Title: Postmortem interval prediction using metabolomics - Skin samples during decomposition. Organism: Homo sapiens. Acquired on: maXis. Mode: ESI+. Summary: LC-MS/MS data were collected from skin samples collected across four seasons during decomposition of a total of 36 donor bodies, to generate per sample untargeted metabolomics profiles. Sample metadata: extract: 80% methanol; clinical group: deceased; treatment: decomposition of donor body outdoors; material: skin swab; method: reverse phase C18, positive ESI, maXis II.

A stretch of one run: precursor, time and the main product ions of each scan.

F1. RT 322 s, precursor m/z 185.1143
#MZ|I
98.0701|100
125.0764|43
143.9982|27
163.1106|64
167.0879|36
181.1185|32

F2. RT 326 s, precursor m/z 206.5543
#MZ|I
105.0324|100
180.0588|22
189.1311|19
196.9848|18
200.9665|30
200.9949|20

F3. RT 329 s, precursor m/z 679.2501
#MZ|I
243.1048|2
337.1036|56
338.1030|12
361.2302|2
365.1339|100
365.1962|2
365.2291|4
366.1372|24
367.1421|4
677.4399|2

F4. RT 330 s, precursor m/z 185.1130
#MZ|I
105.0309|18
109.0838|12
111.1081|18
113.9657|16
123.0762|14
167.1427|16
181.0334|12
182.1245|13
185.1135|100

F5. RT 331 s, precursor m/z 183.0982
#MZ|I
81.0288|10
109.0855|7
124.9789|8
138.1020|16
141.9471|9
147.0497|9
165.0842|35
183.0968|100

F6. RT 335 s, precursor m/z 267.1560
#MZ|I
109.0928|7
151.0839|6
155.0754|11
203.0653|9
212.0525|6
227.1808|6
228.2251|5
233.1879|8
251.1925|6
267.1541|100

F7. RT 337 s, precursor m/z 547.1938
#MZ|I
97.1065|3
178.0752|3
233.0809|23
335.2228|4
337.1033|100
337.2545|3
338.1035|22
545.2779|8
545.3195|8
545.3568|17

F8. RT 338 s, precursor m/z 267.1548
#MZ|I
95.0688|71
123.1257|50
124.9927|47
151.1133|67
197.1155|53
209.1151|53
249.0961|51
250.1409|100
251.1816|79
265.2471|42

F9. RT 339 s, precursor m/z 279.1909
#MZ|I
81.0644|52
95.0895|64
115.0671|52
127.1118|62
141.1220|94
167.1370|72
193.1216|76
211.0792|52
233.1330|56
261.2301|100

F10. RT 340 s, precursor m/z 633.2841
#MZ|I
158.1130|6
177.1094|6
320.1343|12
321.1252|6
321.1494|8
337.1056|15
365.0957|6
631.2982|7
631.3500|7
633.2827|100

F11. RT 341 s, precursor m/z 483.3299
#MZ|I
241.1897|22
282.2204|22
383.3074|25
411.2822|27
447.2698|24
447.3068|23
465.3163|100
466.3192|54
481.3094|53
483.3296|45

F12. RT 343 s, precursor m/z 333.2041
#MZ|I
105.0357|15
123.0639|7
127.1142|7
149.0275|11
149.0583|100
150.0597|16
179.0947|6
277.1704|5
315.1184|8
331.1660|6

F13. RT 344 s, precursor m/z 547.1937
#MZ|I
233.0769|17
289.0952|4
293.1622|5
337.1028|100
338.0280|5
338.0916|16
339.1042|9
510.3210|4
544.3256|5
545.3292|26

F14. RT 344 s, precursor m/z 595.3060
#MZ|I
227.1363|37
263.1290|68
275.1257|79
281.1557|41
337.1022|89
371.1991|47
559.2961|58
592.4288|35
593.3046|100
595.3044|44

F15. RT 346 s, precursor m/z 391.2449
#MZ|I
167.0404|9
184.0709|7
195.1057|10
219.1808|7
227.1333|8
259.1310|6
329.1387|7
373.2721|6
389.2150|10
391.2451|100

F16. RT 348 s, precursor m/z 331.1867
#MZ|I
84.0823|8
105.0369|8
111.0952|8
149.0595|100
150.0666|8
186.1007|7
239.0593|8
252.1605|7
297.2477|7
329.2100|8

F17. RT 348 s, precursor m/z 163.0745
#MZ|I
105.0083|8
105.0330|33
163.0730|100

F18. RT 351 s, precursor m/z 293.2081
#MZ|I
99.0652|10
149.1351|12
177.1232|9
181.1328|8
247.2074|27
275.2056|10
277.1858|11
277.2126|26
291.1506|10
293.2054|100

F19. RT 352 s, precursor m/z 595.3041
#MZ|I
235.0651|17
263.1446|19
395.2024|20
559.2012|17
559.2799|100
560.2886|50
575.2373|19
575.2812|34
577.2740|28
593.2789|30

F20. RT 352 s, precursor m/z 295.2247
#MZ|I
165.1248|20
181.1045|29
192.0760|21
249.2164|31
259.2089|35
276.2037|20
277.1983|31
279.2409|22
293.1964|32
295.2227|100

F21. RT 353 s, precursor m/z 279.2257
#MZ|I
95.0860|100
109.0172|14
109.0981|15
121.0937|30
163.1520|18
173.1153|14
195.1728|19
237.1138|17
237.1760|17
273.1375|16

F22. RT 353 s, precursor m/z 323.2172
#MZ|I
127.1110|60
157.0017|83
175.1147|64
207.1574|58
213.0490|100
224.1425|74
305.2155|60
307.1760|65
321.2049|97
321.2327|98

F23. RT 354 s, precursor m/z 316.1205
#MZ|I
105.0336|18
125.0774|3
135.0766|3
149.0593|100
150.0639|12
171.0892|3
189.1089|6
279.2253|11
297.2188|3
297.2495|5

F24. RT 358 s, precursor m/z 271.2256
#MZ|I
110.0886|15
113.0912|11
146.1220|17
149.0656|16
161.1329|14
193.1930|11
234.1946|12
235.2030|25
253.2203|21
271.2220|100

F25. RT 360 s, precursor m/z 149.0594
#MZ|I
105.0259|13
149.0601|100

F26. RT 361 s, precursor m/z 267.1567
#MZ|I
84.0871|9
136.0506|8
169.1255|7
183.0979|8
195.1766|12
207.1699|7
251.1833|7
265.1363|8
265.2515|16
267.1564|100

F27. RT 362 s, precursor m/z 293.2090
#MZ|I
91.0558|26
99.0817|27
127.1472|24
137.1280|28
153.1183|24
179.1415|46
195.1341|25
277.2165|100
291.1527|25
291.1993|46

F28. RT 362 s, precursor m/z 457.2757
#MZ|I
173.1091|45
189.0443|64
237.1712|46
247.2141|45
397.2827|50
401.3221|62
439.2966|54
455.1562|45
455.1906|67
455.3585|100

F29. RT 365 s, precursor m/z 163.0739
#MZ|I
105.0331|40
106.0359|2
163.0734|100

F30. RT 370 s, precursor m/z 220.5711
#MZ|I
105.0321|100
163.0740|44
199.9745|21
201.9845|17
209.0270|16
215.0122|19

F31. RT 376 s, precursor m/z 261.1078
#MZ|I
123.1186|2
161.1346|3
163.1341|2
168.1139|2
201.1675|4
221.0575|2
234.0482|3
245.0654|3
259.1006|3
261.1071|100

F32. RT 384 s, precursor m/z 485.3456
#MZ|I
85.1023|12
99.1207|12
133.0835|15
149.1000|10
177.1090|18
279.2270|10
295.2238|14
375.1245|8
483.2986|9
485.3395|100

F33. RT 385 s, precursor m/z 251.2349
#MZ|I
82.0140|27
135.1157|27
146.0493|37
153.1151|25
157.0831|34
163.1452|38
225.2238|100
232.1461|29
233.1664|25
235.2084|52

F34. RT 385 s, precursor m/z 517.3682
#MZ|I
119.0545|2
177.1102|8
221.1356|3
283.1698|3
323.7140|3
333.1745|5
417.2469|3
515.2914|3
515.3279|8
517.3711|100

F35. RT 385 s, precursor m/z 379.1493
#MZ|I
149.0581|14
189.0087|13
195.1228|12
257.1238|13
264.1424|17
341.1717|12
363.3091|25
371.2076|12
377.1826|16
379.1468|100

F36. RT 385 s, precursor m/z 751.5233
#MZ|I
419.2358|1
451.2966|2
454.2716|1
455.2661|1
590.4532|1
747.5659|1
748.4429|1
748.5051|1
749.4915|10
751.5159|100

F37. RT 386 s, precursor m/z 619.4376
#MZ|I
305.1324|2
319.2252|6
320.2285|5
337.0987|2
355.1882|2
379.1493|3
616.4911|2
617.3597|4
617.4136|17
619.4352|100

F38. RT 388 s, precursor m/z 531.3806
#MZ|I
113.1274|1
133.0766|1
221.1373|2
233.0751|8
234.0797|3
319.2206|4
320.2342|1
333.1996|1
529.3644|10
531.3827|100

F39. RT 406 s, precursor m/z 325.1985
#MZ|I
149.1317|3
177.1108|3
247.1928|3
263.1722|3
265.2538|3
282.2518|4
306.2237|3
323.2135|3
323.2494|11
325.1969|100

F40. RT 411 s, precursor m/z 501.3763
#MZ|I
179.1388|2
261.1098|2
357.2081|2
443.3505|2
481.3767|2
484.3311|2
486.3242|2
499.3062|2
499.3586|4
501.3725|100

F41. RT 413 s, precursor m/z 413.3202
#MZ|I
110.9980|2
131.0889|2
133.0944|2
163.1160|2
189.1093|2
201.1395|2
266.2915|2
309.0371|2
395.3260|2
413.3206|100

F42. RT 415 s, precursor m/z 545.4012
#MZ|I
227.1294|5
311.2485|3
337.0832|9
338.1201|3
397.2738|3
414.3086|3
487.3677|3
488.3486|3
529.3641|3
545.4000|100

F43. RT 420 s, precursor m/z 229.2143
#MZ|I
89.0603|13
95.0474|7
103.0765|19
104.0797|7
149.0560|7
151.0939|8
191.1736|8
212.0659|6
212.1618|12
229.2121|100

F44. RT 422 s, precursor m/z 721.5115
#MZ|I
177.1125|5
261.1117|4
331.2274|5
337.0971|5
377.2262|4
407.1579|6
408.1807|5
677.0566|4
719.4689|5
721.5078|100

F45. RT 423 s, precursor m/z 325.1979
#MZ|I
93.0723|5
159.0986|6
175.1288|5
179.1742|5
291.2603|6
307.2507|5
308.2793|9
309.2797|5
323.0793|4
325.1956|100

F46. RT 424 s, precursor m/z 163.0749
#MZ|I
105.0355|50
163.0763|100

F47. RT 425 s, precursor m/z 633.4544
#MZ|I
153.9915|6
201.0355|5
261.1193|6
317.2041|5
319.1952|7
337.1023|14
619.4534|5
630.3904|5
631.4109|18
633.4564|100

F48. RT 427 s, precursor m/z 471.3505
#MZ|I
179.1099|30
216.1417|27
293.2812|57
315.1764|33
383.3479|44
425.3367|60
435.3112|30
453.3433|100
454.3423|65
469.3251|48

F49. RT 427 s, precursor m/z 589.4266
#MZ|I
189.1177|7
254.2107|5
337.1028|25
393.2053|6
393.3490|11
411.3574|25
429.3716|8
572.4164|6
586.4330|7
589.4280|100

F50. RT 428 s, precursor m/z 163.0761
#MZ|I
91.8125|33
105.0060|30
105.0315|100

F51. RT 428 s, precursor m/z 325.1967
#MZ|I
153.1306|4
153.1641|7
199.1560|4
240.1357|5
245.2183|5
265.2258|5
291.2810|4
307.2577|5
308.2274|5
325.1932|100

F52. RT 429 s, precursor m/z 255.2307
#MZ|I
96.0274|20
97.0657|29
115.0762|21
165.1689|25
181.1525|23
185.1485|38
219.2164|58
220.2154|21
237.2184|100
255.2271|63

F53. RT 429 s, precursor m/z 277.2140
#MZ|I
109.1032|12
169.1199|11
176.9654|7
234.1380|7
259.2408|8
275.2651|4
277.2104|100

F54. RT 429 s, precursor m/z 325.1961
#MZ|I
107.0815|4
111.1213|7
137.1234|5
149.0901|6
173.1183|5
205.1478|6
306.1816|5
311.2454|4
312.1003|5
325.1963|100

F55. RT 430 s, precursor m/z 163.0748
#MZ|I
105.0338|35
163.0771|100

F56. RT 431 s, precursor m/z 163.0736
#MZ|I
105.0325|37
106.0372|8
163.0721|100

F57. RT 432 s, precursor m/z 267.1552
#MZ|I
157.0977|16
207.2124|14
209.1083|8
231.1938|8
232.9848|12
233.1916|9
249.1114|11
249.1475|18
250.1368|14
267.1532|100

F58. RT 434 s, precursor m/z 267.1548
#MZ|I
100.0519|100
185.1413|50
265.1212|24

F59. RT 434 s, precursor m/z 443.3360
#MZ|I
149.0617|8
185.1245|9
199.1026|8
233.0799|15
423.3698|13
425.3349|11
427.3488|13
441.2981|15
441.3510|11
443.3363|100

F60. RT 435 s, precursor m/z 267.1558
#MZ|I
147.1168|6
171.1258|2
185.1294|8
205.1941|7
206.1271|3
249.1310|6
249.2492|4
265.2198|4
267.1554|100
